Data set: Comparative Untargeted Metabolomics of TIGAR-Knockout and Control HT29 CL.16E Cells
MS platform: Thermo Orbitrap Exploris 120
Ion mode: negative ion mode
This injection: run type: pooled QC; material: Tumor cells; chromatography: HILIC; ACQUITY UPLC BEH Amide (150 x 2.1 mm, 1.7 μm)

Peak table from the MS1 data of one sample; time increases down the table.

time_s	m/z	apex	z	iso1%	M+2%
51	112.961	1.3e6	-	-	-
51	502.257	7.6e5	-	-	-
51	327.233	1.7e6	-	-	-
51	548.242	7.9e5	-	-	-
51	388.155	4.4e6	1	25	4
51	236.105	2.0e6	1	13	-
51	221.155	9.7e5	1	17	-
51	373.101	5.1e5	1	16	99
52	433.332	1.2e6	1	28	-
52	136.943	5.7e5	-	-	-
52	76.970	4.4e6	-	-	-
52	94.965	2.5e6	-	-	-
52	119.017	2.2e6	-	-	-
52	139.938	1.7e6	-	-	-
52	538.411	1.0e6	1	38	-
52	248.973	4.6e6	-	-	-
52	116.929	2.0e6	-	-	-
52	165.019	1.3e6	1	15	-
52	96.962	1.1e6	-	-	-
52	209.095	6.7e5	-	-	-
53	119.976	1.8e6	-	-	-
53	524.242	9.2e5	-	-	-
53	522.226	7.6e5	-	-	-
53	213.052	2.6e6	-	-	-
53	303.233	1.1e6	1	26	-
54	311.296	1.1e6	1	24	-
54	142.917	1.1e6	-	-	-
54	301.217	5.7e5	-	-	-
54	309.280	5.3e5	-	-	-
54	211.000	1.4e6	-	-	-
54	409.311	1.1e6	1	27	-
54	385.253	7.1e5	1	24	-
54	981.207	6.7e5	-	-	-
55	917.195	1.2e6	1	46	-
55	119.017	3.0e6	1	5	-
55	853.182	2.4e6	1	34	-
55	805.165	9.7e5	1	38	-
55	641.365	7.2e5	1	38	-
55	869.177	5.1e5	1	39	-
55	789.170	4.1e6	1	29	6
55	741.153	1.5e6	1	24	-
55	170.997	1.0e6	-	-	-
56	725.158	5.9e6	1	29	-
56	239.060	2.9e6	-	-	-
56	267.233	2.0e6	1	19	-
56	313.079	1.8e6	-	-	-
56	677.140	1.8e6	1	20	-
56	366.030	1.1e6	1	17	60
56	250.145	9.7e5	1	18	-
56	699.134	6.2e5	-	-	-
56	528.273	6.1e5	1	27	-
56	215.093	5.9e5	-	-	-
56	635.121	5.2e5	-	-	-
56	661.145	6.6e6	1	17	6
56	279.233	4.6e6	1	20	-
56	223.028	4.4e6	1	8	12
56	165.041	4.0e6	1	4	7
56	269.249	3.5e6	1	28	-
56	91.022	2.0e6	1	7	-
56	613.128	1.2e6	-	-	-
56	254.221	1.0e6	-	-	-
56	224.028	8.3e5	-	-	-
56	597.133	5.7e6	1	12	16
56	535.132	1.0e6	1	30	-
56	149.010	9.8e5	-	-	-
56	99.009	9.1e5	-	-	-
56	515.126	6.2e5	-	-	-
56	549.115	5.6e5	-	-	-
56	154.947	5.1e5	-	-	-
56	71.014	1.8e6	-	-	-
56	605.406	9.6e5	1	42	-
56	297.047	7.9e5	-	-	-
56	471.120	7.6e5	1	27	-
56	571.109	5.4e5	-	-	-
57	533.120	3.2e6	1	17	-
57	571.150	6.6e5	-	-	-
57	114.936	5.9e5	-	-	-
57	469.108	5.4e5	-	-	-
57	506.289	5.3e5	-	-	-
57	253.217	6.2e6	-	-	-
57	177.092	7.1e5	-	-	-
57	277.181	6.9e5	-	-	-
57	244.138	6.6e5	-	-	-
57	202.079	3.3e6	1	15	-
57	199.061	2.5e6	-	-	-
57	341.269	1.7e6	1	23	-
57	342.247	1.4e6	1	25	-
57	239.202	1.0e6	-	-	-
57	203.087	8.7e5	-	-	-
57	277.217	6.8e5	-	-	-
57	351.220	6.2e5	-	-	-
57	71.014	2.1e6	-	-	-
57	697.392	1.9e6	1	43	18
57	152.035	1.9e6	-	-	-
57	121.030	1.0e6	-	-	-
58	115.004	2.3e6	-	-	-
58	116.929	1.8e6	-	-	-
58	225.186	1.1e6	1	22	15
58	299.202	5.1e5	-	-	-
58	443.247	7.8e5	-	-	-
